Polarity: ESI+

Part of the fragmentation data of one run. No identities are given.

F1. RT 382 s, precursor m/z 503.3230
131.0731	57
145.0567	74
191.1144	140
197.1057	117
359.2019	57
407.2850	50
408.7915	69
442.1561	83
461.3634	64
503.3264	999

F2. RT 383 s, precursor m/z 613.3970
84.0847	476
85.0694	126
103.0458	88
109.1022	73
111.0973	167
121.1013	212
129.1103	299
313.2829	999
315.2762	107
357.1508	137

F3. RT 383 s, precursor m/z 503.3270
192.0232	471
246.0177	628
260.2111	599
275.1428	614
286.2112	542
374.1029	842
397.8425	699
408.7968	500
441.3275	656
485.3124	999

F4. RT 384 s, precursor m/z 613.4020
84.0850	999
85.0821	132
129.1025	83
135.1180	81
186.1268	70
243.1207	123
266.0807	74
299.3737	90
313.2849	565
315.2874	99

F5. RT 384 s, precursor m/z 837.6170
81.0739	41
95.0890	101
97.1054	40
109.1063	52
123.1210	40
537.4999	999
538.5041	224

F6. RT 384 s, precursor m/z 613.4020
84.0870	460
85.0831	124
103.0421	94
111.0945	146
129.1015	156
203.1520	84
313.2849	999
314.2926	150
517.8377	82
553.2365	124

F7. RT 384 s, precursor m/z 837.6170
81.0695	49
84.0868	95
85.1078	49
95.0912	124
239.2399	57
299.2632	50
354.0649	55
537.5002	999
538.5109	337
539.4988	75

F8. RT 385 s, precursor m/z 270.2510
70.0674	84
81.0744	131
85.1071	74
88.0790	999
89.0789	79
95.0877	102
119.1047	52
166.0742	53
197.1319	74
208.9214	60

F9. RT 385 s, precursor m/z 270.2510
67.0558	88
81.0758	113
88.0800	999
95.0883	123
109.1085	45
127.1034	50
146.0695	338
147.0639	51
158.0959	57
189.1183	42

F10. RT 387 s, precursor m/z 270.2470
70.0675	343
81.0720	149
88.0788	999
102.0969	86
124.0927	62
142.0844	129
145.1060	91
213.1365	77
228.2435	86
241.1280	60

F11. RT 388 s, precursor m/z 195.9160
72.9426	54
72.9920	54
91.0584	57
108.0569	54
123.0541	66
128.0577	146
134.8900	57
138.9561	999
156.9673	416
185.0786	78

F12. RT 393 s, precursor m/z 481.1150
252.9582	62
291.9713	102
292.9824	297
293.9870	160
305.9930	209
334.0244	70
376.0710	999
377.0734	124
378.0648	85
394.0834	64

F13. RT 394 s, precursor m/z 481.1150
169.9760	52
252.9641	50
291.9785	102
292.9848	224
293.9882	109
305.9920	257
306.9926	67
376.0712	999
377.0739	228
378.0733	82

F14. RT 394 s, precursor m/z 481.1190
252.9640	73
253.9691	60
292.9846	357
293.9887	165
294.9827	89
305.9907	187
376.0708	999
377.0736	184
378.0699	82
394.0826	56

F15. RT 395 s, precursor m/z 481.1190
252.9565	102
291.9751	65
292.9825	329
293.9892	119
305.9918	177
306.9928	89
320.0059	120
376.0737	999
377.0726	187
378.0701	174

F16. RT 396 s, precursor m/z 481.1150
252.9603	82
291.9702	79
292.9840	291
293.9832	122
305.9946	262
320.0046	76
335.0311	59
376.0706	999
377.0734	229
378.0722	168

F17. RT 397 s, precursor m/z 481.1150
88.9548	50
251.9529	42
291.9754	120
292.9815	350
305.9939	155
334.0208	46
376.0692	999
377.0768	155
378.0659	118

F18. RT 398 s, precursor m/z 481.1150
252.9680	87
291.9711	115
292.9859	238
293.9869	152
294.9821	66
305.9940	221
349.0663	68
376.0701	999
377.0713	139
378.0695	123

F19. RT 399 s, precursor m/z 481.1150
169.9775	79
222.9862	74
252.9612	58
291.9731	124
292.9882	266
305.9951	152
320.0142	84
374.0384	114
376.0716	999
378.0752	98

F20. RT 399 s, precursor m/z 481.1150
157.1032	53
222.9452	76
291.9664	50
292.9797	382
293.9897	111
305.9910	164
316.8904	70
348.0704	66
376.0718	999
377.0670	54

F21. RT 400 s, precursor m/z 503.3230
130.0494	86
171.0524	86
189.0035	72
205.0128	91
273.9594	91
301.2308	107
331.1258	81
356.8143	81
383.7921	98
503.3230	999

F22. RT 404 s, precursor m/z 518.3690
86.1018	280
103.0594	47
137.0757	511
199.1788	95
229.1230	46
308.2225	65
345.0576	59
477.3390	46
500.3772	53
518.3744	999

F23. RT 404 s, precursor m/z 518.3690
86.0988	152
107.0842	42
137.0725	353
138.0760	70
167.0219	55
252.0575	42
252.9634	56
255.1672	48
405.2453	45
518.3711	999

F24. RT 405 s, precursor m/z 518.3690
86.1001	79
102.0569	109
137.0729	604
159.9909	121
223.1710	74
227.1817	58
421.3154	66
432.2670	59
501.3515	60
518.3720	999

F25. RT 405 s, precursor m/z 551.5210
81.0733	999
95.0878	999
131.0876	772
156.0806	390
241.2432	739
242.1647	374
268.1808	576
287.1581	422
342.3224	560
465.2675	390

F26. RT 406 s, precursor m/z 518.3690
86.1010	142
94.0744	46
137.0733	331
199.1806	65
201.1260	129
278.2356	53
405.2467	55
473.3410	64
500.3553	48
518.3757	999

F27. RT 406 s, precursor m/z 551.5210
81.0728	527
85.1037	362
96.0985	362
109.1055	497
199.1017	650
251.0947	472
315.1995	999
465.2615	331
468.0422	484
479.2552	478

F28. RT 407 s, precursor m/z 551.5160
95.0902	913
109.1072	393
109.1231	558
174.0596	661
287.1555	365
303.1599	503
385.1006	448
406.0905	999
475.3506	420
547.3082	489

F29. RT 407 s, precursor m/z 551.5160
95.0881	561
109.1052	869
109.1132	999
151.0707	785
284.0887	785
287.1509	714
315.8834	541
381.2192	724
425.2217	612
466.2540	806

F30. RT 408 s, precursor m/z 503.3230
86.0960	999
102.0601	103
147.0816	138
185.1756	119
202.1698	99
268.9289	76
328.2192	150
356.9016	91
361.0602	124
459.3416	270

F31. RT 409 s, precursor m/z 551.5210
71.0859	999
86.0991	363
95.0871	436
124.1274	357
140.0284	601
283.1716	535
308.0157	370
311.3036	363
357.7184	482
473.3757	475

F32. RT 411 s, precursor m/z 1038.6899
199.1890	542
227.1810	977
328.1953	431
336.2275	368
342.2117	367
354.2382	999
441.2830	486
449.3157	438
467.3248	640
685.4644	463

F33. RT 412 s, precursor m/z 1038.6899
86.1003	380
199.1866	714
201.1291	419
227.1812	888
229.1243	467
245.1925	489
336.2227	479
354.2391	999
441.2831	594
467.3246	589

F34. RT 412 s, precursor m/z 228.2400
72.0475	243
81.0706	102
83.0893	120
100.0835	263
102.0952	207
103.0994	102
116.1161	250
130.1306	111
144.1422	94
228.2408	999

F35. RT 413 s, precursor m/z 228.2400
104.0501	53
107.0656	48
116.1116	364
117.0686	48
124.9547	53
130.9018	53
142.1682	53
148.0975	102
184.0952	70
228.2396	999

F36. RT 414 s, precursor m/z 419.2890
91.0574	473
91.8849	35
92.0598	31
117.0782	57
142.0655	40
184.9530	88
254.8939	39
293.1431	88
333.1726	56
419.2885	999

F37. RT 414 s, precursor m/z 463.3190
93.0728	49
95.0913	37
111.0467	30
145.1084	45
159.1198	29
199.0991	30
243.1173	31
337.1748	127
377.2040	32
463.3149	999

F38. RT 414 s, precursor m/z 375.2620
91.0543	613
95.0890	999
111.0450	648
171.0876	561
228.9664	613
245.1188	491
249.1177	491
251.0340	718
280.8849	788
330.0302	543

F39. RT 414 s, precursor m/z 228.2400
72.0497	204
72.0832	72
100.0799	306
102.0944	163
114.0969	80
116.1149	125
142.1350	117
148.0939	87
149.0773	74
228.2391	999

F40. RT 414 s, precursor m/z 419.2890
91.0591	625
112.0529	43
142.0646	73
171.0682	63
184.9557	122
232.0337	37
293.1319	40
293.1537	88
333.1754	104
419.2892	999

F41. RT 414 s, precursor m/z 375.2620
83.0927	757
127.0308	457
149.1644	428
155.0742	414
174.0565	885
183.1031	571
222.9947	500
250.1217	999
289.1537	871
316.9259	400

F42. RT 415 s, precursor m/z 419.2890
91.0592	295
92.0611	26
142.0623	33
155.0809	25
171.0700	53
184.9537	38
256.0234	41
293.1462	72
334.1729	21
419.2876	999

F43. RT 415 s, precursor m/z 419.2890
91.0583	280
98.0409	23
121.0155	22
184.9584	25
185.9618	17
293.1452	97
333.1762	60
333.2360	16
334.1772	27
419.2874	999

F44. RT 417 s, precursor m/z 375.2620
83.0153	57
91.0567	107
141.9823	129
184.0322	57
230.2525	214
249.1155	196
250.1162	113
289.1512	93
292.9997	97
375.2607	999

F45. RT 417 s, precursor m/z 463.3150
77.0487	82
105.0763	85
119.0928	95
133.1015	51
145.1056	108
155.0927	71
157.1049	72
159.1197	54
173.1410	72
463.3161	999

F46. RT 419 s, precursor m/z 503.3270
121.1096	152
349.2741	122
389.2451	299
389.2727	379
390.2462	214
443.3257	112
444.3336	157
462.3430	164
486.2996	364
503.3274	999

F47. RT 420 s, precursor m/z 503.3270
149.1384	57
343.8799	59
389.2597	460
390.2546	108
442.3291	143
443.3391	110
459.3248	300
459.3499	51
485.2939	65
503.3282	999

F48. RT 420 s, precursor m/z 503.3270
102.0555	54
165.0537	85
209.1403	56
309.1869	53
389.2484	231
390.2588	117
443.3497	74
459.3371	63
461.3621	80
503.3223	999

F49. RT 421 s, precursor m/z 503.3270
175.1168	50
225.1639	52
335.1367	49
376.0554	93
380.1255	50
443.3309	59
459.3231	70
461.1726	49
461.3536	256
503.3246	999

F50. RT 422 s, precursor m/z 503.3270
206.0857	288
357.2314	347
389.2637	893
390.2473	999
417.1286	381
419.1556	305
459.3322	423
461.3542	822
485.3271	373
486.3223	296

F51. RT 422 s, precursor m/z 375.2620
77.0389	24
91.0601	23
114.0818	47
150.0342	22
157.0681	57
171.0873	22
232.0035	21
249.1082	122
267.1392	34
375.2604	999

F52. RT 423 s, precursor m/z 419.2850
84.0799	70
91.0590	111
129.0732	65
141.0552	59
145.1036	47
171.0711	79
208.1284	45
374.3143	61
380.0460	58
419.2874	999

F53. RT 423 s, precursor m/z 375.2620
111.1198	115
127.0435	66
129.1052	62
193.1615	93
249.1182	62
262.1396	77
270.8528	87
283.8897	79
338.8443	135
375.2635	999

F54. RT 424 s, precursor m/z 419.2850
85.1050	55
105.0728	96
111.0471	39
132.0501	33
175.1526	35
265.0485	35
293.1452	108
294.1438	36
347.1963	105
419.2873	999

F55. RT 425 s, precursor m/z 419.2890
88.0298	59
97.0266	50
112.0528	49
138.0964	54
264.2717	65
293.1366	164
294.1436	81
376.3279	63
412.2651	70
419.2882	999

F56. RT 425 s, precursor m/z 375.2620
69.0725	101
76.0307	79
149.0245	62
167.9789	192
187.0797	108
192.0692	72
252.8543	166
314.1849	65
317.1143	60
375.2589	999

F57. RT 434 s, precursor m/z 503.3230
127.0910	333
170.0812	402
206.9996	333
219.0757	574
282.1637	356
303.9962	344
379.2386	655
441.3254	999
445.7820	678
459.3414	322

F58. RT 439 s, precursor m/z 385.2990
94.0709	323
95.0912	193
98.0622	125
111.0666	176
120.0685	133
130.0525	111
173.1393	350
185.1353	154
287.8528	203
385.2988	999

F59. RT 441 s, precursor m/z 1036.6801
227.1833	375
229.1235	197
324.2184	301
328.1964	236
352.2215	999
441.2806	368
465.3125	711
466.3118	232
578.3931	160
685.4751	175

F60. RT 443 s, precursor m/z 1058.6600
594.3587	32
707.4449	135
742.4897	58
814.4704	96
815.4821	68
832.4709	24
945.5605	39
945.6073	28
946.5679	24
1058.6581	999
